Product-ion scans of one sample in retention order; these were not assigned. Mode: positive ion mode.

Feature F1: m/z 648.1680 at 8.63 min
223.046 0.023
225.043 0.021
237.062 0.075
238.063 0.058
239.061 0.070
240.063 0.024
284.996 0.024
285.997 0.024
286.994 0.033
299.051 0.029
300.050 0.031
301.047 0.046
302.047 0.028
355.060 0.045
356.061 0.074
357.059 0.129
358.059 0.096
359.057 0.047
361.019 0.032
362.017 0.024
374.090 0.020
648.167 1.000

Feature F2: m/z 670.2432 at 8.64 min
149.019 0.302
163.036 0.357
167.031 0.206
181.049 0.209
221.066 0.184
223.045 0.201
225.024 0.341
237.062 0.576
238.064 0.201
239.078 0.361
254.232 0.240
281.039 0.195
284.996 0.348
299.049 0.607
300.047 0.189
341.008 0.234
355.060 1.000
356.061 0.358
357.061 0.191
359.019 0.641
360.021 0.268
429.082 0.244

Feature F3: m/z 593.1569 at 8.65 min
73.011 0.126
147.040 0.082
149.020 0.182
167.032 0.157
221.066 0.207
239.078 0.393
240.079 0.088
266.984 0.273
267.985 0.069
281.037 0.167
284.996 0.694
285.997 0.177
286.995 0.098
299.049 0.452
300.050 0.122
301.047 0.062
344.967 0.084
355.060 1.000
356.061 0.323
357.058 0.193
400.977 0.115
418.989 0.143

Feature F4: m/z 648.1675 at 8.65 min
223.046 0.028
225.041 0.022
237.062 0.091
238.064 0.061
239.061 0.073
240.062 0.029
284.996 0.028
285.997 0.021
286.995 0.040
299.048 0.036
300.051 0.035
301.047 0.052
302.048 0.029
355.060 0.048
356.061 0.077
357.059 0.138
358.059 0.106
359.058 0.040
361.017 0.031
362.018 0.022
373.089 0.023
648.167 1.000

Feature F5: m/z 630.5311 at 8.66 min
84.010 0.297
102.023 0.434
223.046 0.484
225.026 0.210
276.219 0.198
284.997 0.420
294.229 0.650
299.048 0.535
300.278 0.480
312.242 0.978
313.244 0.220
330.253 0.339
348.265 0.203
355.060 0.771
356.060 0.438
357.061 0.434
359.021 0.230
371.089 0.236
594.508 0.374
612.521 0.438
627.498 1.000
628.497 0.566

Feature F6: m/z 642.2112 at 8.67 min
73.011 0.088
149.020 0.070
223.045 0.241
225.025 0.141
237.062 0.864
238.063 0.183
239.067 0.078
266.984 0.131
281.038 0.187
284.996 0.353
285.997 0.092
299.049 0.474
300.050 0.131
301.048 0.076
341.008 0.094
355.060 1.000
356.061 0.331
357.059 0.198
359.019 0.238
360.020 0.080
371.093 0.151
429.082 0.080

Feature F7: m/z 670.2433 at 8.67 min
134.070 0.245
149.020 0.147
167.032 0.201
225.024 0.134
237.063 0.188
239.076 0.269
254.232 1.000
255.235 0.636
284.996 0.211
299.048 0.225
341.006 0.180
355.060 0.521
356.061 0.275
359.020 0.454
361.015 0.120
366.291 0.769
367.295 0.764
368.296 0.141
384.304 0.168
398.297 0.146
418.990 0.134
430.309 0.154

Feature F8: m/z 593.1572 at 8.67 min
73.011 0.173
149.020 0.244
167.032 0.205
221.066 0.196
225.026 0.089
239.079 0.448
240.078 0.099
266.985 0.287
267.985 0.087
281.038 0.206
284.996 0.780
285.997 0.225
286.992 0.102
299.050 0.550
300.050 0.155
344.966 0.079
355.060 1.000
356.061 0.315
357.059 0.199
400.978 0.106
418.989 0.161
591.531 0.094

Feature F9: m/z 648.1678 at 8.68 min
73.010 0.042
223.044 0.029
225.044 0.027
237.062 0.078
238.065 0.072
239.061 0.097
284.997 0.033
285.997 0.040
286.993 0.056
287.994 0.024
299.051 0.048
300.050 0.033
301.047 0.071
302.048 0.036
355.060 0.038
356.060 0.084
357.059 0.128
358.059 0.132
359.058 0.048
361.018 0.031
374.086 0.029
648.168 1.000

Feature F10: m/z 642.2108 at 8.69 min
73.011 0.084
223.045 0.242
225.026 0.156
237.062 0.794
238.063 0.179
239.070 0.086
266.984 0.089
281.038 0.161
284.996 0.407
285.997 0.088
299.049 0.509
300.049 0.131
301.048 0.078
341.008 0.088
355.060 1.000
356.061 0.376
357.058 0.167
359.019 0.201
360.021 0.075
371.092 0.139
429.081 0.099
640.447 0.277

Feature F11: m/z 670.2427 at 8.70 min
134.070 0.974
149.020 0.244
167.032 0.217
225.026 0.354
237.204 0.217
239.077 0.311
254.233 1.000
255.236 0.500
299.048 0.301
341.009 0.346
342.011 0.162
355.060 0.414
359.018 0.833
360.020 0.281
366.291 0.610
367.295 0.629
370.299 0.183
398.297 0.534
399.300 0.219
429.081 0.209
667.497 0.192
668.510 0.355

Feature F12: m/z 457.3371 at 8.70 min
81.034 0.021
95.052 0.028
109.071 0.027
120.938 0.982
123.090 0.025
138.948 0.026
149.107 0.025
233.074 1.000
234.075 0.083
251.084 0.156
345.206 0.785
346.209 0.094
347.209 0.031
363.221 0.100
409.342 0.068
411.366 0.050
454.309 0.025
454.378 0.033
454.432 0.021
455.328 0.144
455.374 0.040
457.338 0.456

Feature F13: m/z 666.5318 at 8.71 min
134.070 0.098
167.031 0.090
219.191 0.090
225.025 0.078
237.204 0.103
239.078 0.101
254.232 1.000
255.237 0.187
284.995 0.077
299.050 0.083
341.006 0.110
350.296 0.082
355.061 0.094
359.019 0.424
360.018 0.118
366.292 0.837
367.294 0.170
384.303 0.221
429.081 0.079
430.308 0.123
663.445 0.167
663.778 0.088

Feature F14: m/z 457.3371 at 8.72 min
109.072 0.085
120.937 0.929
138.950 0.045
189.069 0.043
203.120 0.040
217.112 0.064
233.074 1.000
234.078 0.040
235.114 0.045
251.085 0.232
345.205 0.689
346.208 0.227
363.217 0.051
409.341 0.094
410.345 0.087
411.356 0.087
440.328 0.037
454.308 0.051
454.396 0.110
455.327 0.215
455.395 0.085
457.338 0.616

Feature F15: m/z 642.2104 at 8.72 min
167.032 0.076
223.046 0.225
224.046 0.073
225.025 0.148
237.062 0.731
238.064 0.159
239.074 0.078
254.231 0.087
266.984 0.095
281.037 0.152
284.997 0.363
285.999 0.082
299.049 0.429
300.050 0.115
355.061 1.000
356.060 0.307
357.060 0.194
359.018 0.208
360.020 0.086
371.092 0.145
429.081 0.084
640.444 0.171

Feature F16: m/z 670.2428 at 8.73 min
149.019 0.262
221.066 0.144
225.026 0.210
239.077 0.279
254.232 0.438
265.238 0.260
284.997 0.155
299.048 0.219
341.006 0.279
350.296 1.000
351.300 0.195
355.062 0.320
359.019 0.760
360.017 0.290
361.020 0.203
366.290 0.212
367.291 0.158
368.306 0.160
429.082 0.159
666.507 0.148
667.510 0.546
668.513 0.378

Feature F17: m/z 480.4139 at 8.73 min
81.035 0.091
95.052 0.056
98.952 1.000
107.056 0.049
111.087 0.054
149.106 0.045
161.108 0.047
200.072 0.058
201.147 0.055
217.032 0.183
238.239 0.048
256.248 0.089
433.340 0.151
434.349 0.101
435.359 0.253
436.356 0.066
445.367 0.049
460.319 0.071
466.452 0.052
477.406 0.050
478.375 0.085
478.436 0.120

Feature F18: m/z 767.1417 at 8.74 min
194.983 0.654
223.047 0.049
299.051 0.056
322.262 0.131
355.062 0.101
356.061 0.096
357.057 0.101
359.019 0.064
360.017 0.044
361.017 0.050
418.321 0.082
480.329 0.065
481.327 0.050
577.515 0.219
578.521 0.071
599.494 0.048
720.555 0.384
721.558 0.148
722.565 0.049
764.562 0.185
765.574 0.121
767.148 1.000

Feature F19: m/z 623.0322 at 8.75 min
125.963 0.041
269.923 0.043
289.930 0.048
290.915 0.035
329.948 0.036
331.944 0.089
350.295 0.064
351.951 0.061
353.946 0.039
393.963 0.185
413.970 0.116
415.964 0.094
455.982 0.162
457.977 0.057
475.991 0.185
477.984 0.248
478.984 0.043
540.003 0.777
541.007 0.077
558.014 0.233
623.033 1.000

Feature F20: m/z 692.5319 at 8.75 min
130.058 0.034
254.232 0.255
255.235 0.051
265.238 0.134
282.265 0.092
292.249 0.036
325.203 0.042
332.245 0.337
333.248 0.074
350.292 0.034
366.291 0.335
367.296 0.094
368.306 0.028
384.304 0.065
390.290 0.304
391.293 0.075
394.325 0.138
395.328 0.041
430.311 0.056
645.526 0.061
689.501 0.031
692.524 1.000

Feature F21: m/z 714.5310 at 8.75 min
254.233 0.067
265.238 0.056
282.265 0.048
294.227 0.145
322.262 0.164
350.296 0.231
351.299 0.047
366.292 0.051
368.308 0.056
390.292 0.066
394.325 0.079
408.302 0.103
418.326 0.042
452.293 0.182
453.298 0.049
480.325 0.065
670.539 1.000
671.544 0.482
672.548 0.109
711.169 0.061
712.158 0.051
714.525 0.108

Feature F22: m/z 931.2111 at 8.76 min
223.045 0.050
224.044 0.026
299.050 0.033
300.049 0.017
301.048 0.015
355.060 0.113
356.061 0.048
357.062 0.058
358.061 0.019
359.024 0.046
360.022 0.016
371.090 0.041
372.091 0.025
373.081 0.016
430.083 0.015
720.561 0.016
764.564 0.037
765.574 0.029
793.505 0.031
794.502 0.015
928.621 0.015
931.211 1.000

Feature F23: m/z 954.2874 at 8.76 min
223.047 0.636
266.989 0.110
281.038 0.194
297.072 0.290
299.049 0.634
300.051 0.155
341.004 0.097
355.062 1.000
356.057 0.270
357.060 0.181
359.019 0.257
371.092 0.609
372.092 0.251
429.084 0.490
430.078 0.146
445.117 0.145
787.542 0.103
917.630 0.128
951.188 0.146
951.593 0.115
951.741 0.125
952.668 0.235

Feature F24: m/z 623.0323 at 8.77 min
269.921 0.037
287.937 0.039
289.930 0.052
290.915 0.050
331.942 0.094
350.296 0.118
351.952 0.070
353.946 0.050
393.963 0.177
413.971 0.128
415.967 0.110
455.982 0.166
457.978 0.044
475.989 0.168
477.985 0.368
540.004 0.811
541.007 0.100
558.016 0.306
623.032 1.000

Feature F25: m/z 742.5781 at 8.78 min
149.020 0.171
167.032 0.177
221.067 0.085
225.025 0.108
239.078 0.140
262.238 1.000
263.242 0.204
265.238 0.148
280.250 0.096
281.037 0.192
299.049 0.534
300.050 0.146
341.007 0.103
355.061 0.139
359.019 0.310
394.324 0.144
415.030 0.170
544.508 0.217
545.510 0.112
562.516 0.154
563.522 0.085
696.553 0.136

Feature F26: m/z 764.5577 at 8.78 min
149.019 0.028
167.032 0.023
223.046 0.032
281.037 0.025
299.049 0.043
322.260 0.065
355.061 0.059
356.061 0.025
394.324 0.027
400.976 0.035
415.030 0.020
418.325 0.024
418.990 0.041
434.322 0.024
475.000 0.025
480.328 0.036
481.333 0.021
489.054 0.043
720.556 0.352
721.559 0.213
722.567 0.043
764.568 1.000

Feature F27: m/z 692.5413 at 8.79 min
128.043 1.000
134.070 0.124
236.222 0.098
254.232 0.432
265.237 0.161
282.265 0.578
283.267 0.107
300.276 0.565
301.280 0.110
348.280 0.172
366.290 0.481
367.294 0.096
394.324 0.690
395.326 0.203
409.335 0.548
410.338 0.157
412.336 0.137
455.343 0.422
456.347 0.125
645.528 0.615
646.527 0.151
689.522 0.128

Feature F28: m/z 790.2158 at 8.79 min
198.956 0.073
223.044 0.094
239.077 0.062
262.238 0.198
265.239 0.088
299.051 0.094
355.061 0.124
359.018 0.065
394.326 0.117
418.987 0.082
489.049 0.064
492.306 0.052
544.506 0.104
545.510 0.065
562.517 0.071
577.520 0.055
742.539 0.049
786.189 0.253
787.187 1.000
787.549 0.053
787.601 0.050
788.185 0.325

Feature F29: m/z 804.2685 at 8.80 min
149.019 0.167
167.032 0.161
223.045 0.240
281.038 0.244
299.049 0.546
300.049 0.214
341.008 0.168
355.061 0.819
356.062 0.339
357.058 0.197
359.023 0.412
359.046 0.565
360.021 0.185
360.048 0.228
371.093 0.354
429.082 0.272
467.099 0.707
468.100 0.291
469.097 0.171
541.119 1.000
542.120 0.435
543.118 0.367

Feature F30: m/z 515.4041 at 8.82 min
73.011 0.035
147.041 0.058
149.020 0.138
167.033 0.135
193.099 1.000
194.102 0.116
223.044 0.024
225.026 0.051
237.092 0.152
238.095 0.021
239.078 0.033
281.038 0.179
282.040 0.033
283.017 0.039
299.049 0.475
300.052 0.058
326.955 0.054
341.007 0.029
344.967 0.114
359.016 0.040
415.027 0.042
515.407 0.025

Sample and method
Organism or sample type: Rivulariaceae (cyanobacteria)
Instrument: maXis
Study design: Extracts and solid-phase extraction (SPE) fractions of cyanobacteria (Rivulariaceae) were analysed by LC-MS/MS for molecular networking. The runs include crude extracts, SPE fractions, methanol blanks and QC samples; no treatment comparison is designed.
Extract: crude extract
Method: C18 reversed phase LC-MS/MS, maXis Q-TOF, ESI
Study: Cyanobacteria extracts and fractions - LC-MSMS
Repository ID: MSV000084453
